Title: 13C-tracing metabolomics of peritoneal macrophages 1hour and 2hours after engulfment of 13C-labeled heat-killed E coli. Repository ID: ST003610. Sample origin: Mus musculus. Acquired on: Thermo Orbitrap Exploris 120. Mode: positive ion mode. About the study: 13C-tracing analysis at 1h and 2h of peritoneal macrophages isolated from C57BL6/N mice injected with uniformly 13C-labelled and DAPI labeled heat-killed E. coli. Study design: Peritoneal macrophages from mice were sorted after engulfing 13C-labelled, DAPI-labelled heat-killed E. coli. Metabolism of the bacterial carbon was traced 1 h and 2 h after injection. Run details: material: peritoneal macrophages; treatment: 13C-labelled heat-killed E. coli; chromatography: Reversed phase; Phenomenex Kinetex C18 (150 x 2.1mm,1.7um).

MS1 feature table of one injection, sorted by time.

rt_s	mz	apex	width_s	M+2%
35	631.868	2.4e5	1	-
35	191.077	2.2e5	1	-
35	733.849	2.2e5	1	-
35	680.869	2.1e5	1	-
35	748.857	1.9e5	1	-
35	869.824	1.7e5	1	-
35	793.848	1.4e5	1	-
35	816.844	1.4e5	1	-
35	900.809	1.4e5	1	-
35	759.854	1.3e5	1	-
35	861.835	1.2e5	1	-
35	327.052	1.2e5	1	-
35	275.891	1.1e5	1	-
35	775.830	1.0e5	1	-
35	169.095	9.9e4	1	-
35	304.895	9.7e4	2	-
35	259.064	8.7e4	1	-
35	895.829	8.2e4	1	-
35	508.857	7.2e4	1	-
35	200.041	6.0e4	1	-
35	479.854	4.4e4	1	-
35	665.862	2.7e5	1	-
35	767.842	2.3e5	1	-
35	188.176	2.1e5	2	-
35	801.835	2.1e5	1	-
35	835.830	2.0e5	1	-
35	832.822	1.9e5	1	-
35	725.860	1.5e5	1	-
35	657.873	8.4e4	1	-
35	463.027	7.5e4	1	-
35	802.339	5.7e4	1	-
35	635.378	9.5e5	1	-
35	70.542	9.4e5	1	-
35	907.328	8.5e5	1	-
35	839.340	8.1e5	1	-
35	608.869	7.3e5	1	-
35	941.321	7.2e5	1	-
35	711.352	5.6e5	1	-
35	601.384	5.5e5	1	-
35	93.205	5.1e5	1	-
35	425.215	4.6e5	3	-
35	915.315	3.3e5	1	-
35	74.319	3.0e5	1	-
35	100.759	2.9e5	1	-
35	81.874	2.9e5	1	-
35	949.308	2.6e5	1	-
35	956.794	2.3e5	1	-
35	574.876	2.3e5	1	-
35	809.824	1.4e5	1	-
35	66.765	1.4e5	1	-
35	827.842	1.2e5	1	-
35	741.836	1.1e5	1	-
35	355.058	1.1e5	1	-
35	707.842	7.3e4	1	-
35	173.078	6.2e4	4	-
36	922.800	8.6e5	1	-
36	752.831	8.5e5	1	-
36	813.334	7.6e5	1	-
36	106.951	6.7e5	1	-
36	745.346	6.2e5	1	-
36	779.340	5.6e5	1	-
36	847.327	5.5e5	1	-
36	881.321	4.8e5	1	-
36	684.844	4.7e5	1	-
36	677.359	4.5e5	1	-
36	820.819	4.5e5	1	-
36	888.806	4.1e5	1	-
36	258.899	3.0e5	1	-
36	448.885	2.5e5	1	-
36	189.160	2.2e5	1	-
36	197.101	1.9e5	1	-
36	719.340	1.8e5	1	-
36	140.068	1.5e5	1	-
36	530.849	1.5e5	1	-
36	616.857	1.3e5	1	-
36	312.911	1.3e5	1	-
36	185.115	1.1e5	2	-
36	156.042	1.0e5	1	-
36	193.131	9.1e4	2	-
36	964.784	4.0e5	1	-
36	122.925	2.1e5	1	-
36	666.826	1.8e5	1	-
36	218.186	1.5e5	1	-
36	261.088	3.4e5	1	-
36	207.972	3.2e5	1	-
36	283.070	2.7e5	1	-
36	426.218	1.4e5	2	-
36	365.193	1.4e5	3	-
36	302.829	6.2e5	1	-
36	239.106	5.0e5	1	-
36	134.045	4.7e5	1	-
36	206.055	3.7e5	1	-
36	304.826	3.5e5	1	-
36	185.990	2.9e5	1	-
36	164.008	2.9e5	1	-
36	210.888	2.1e5	1	-
36	246.868	1.9e5	1	-
36	199.991	1.9e5	1	-
36	124.938	1.7e5	3	-
36	268.894	1.3e5	2	-
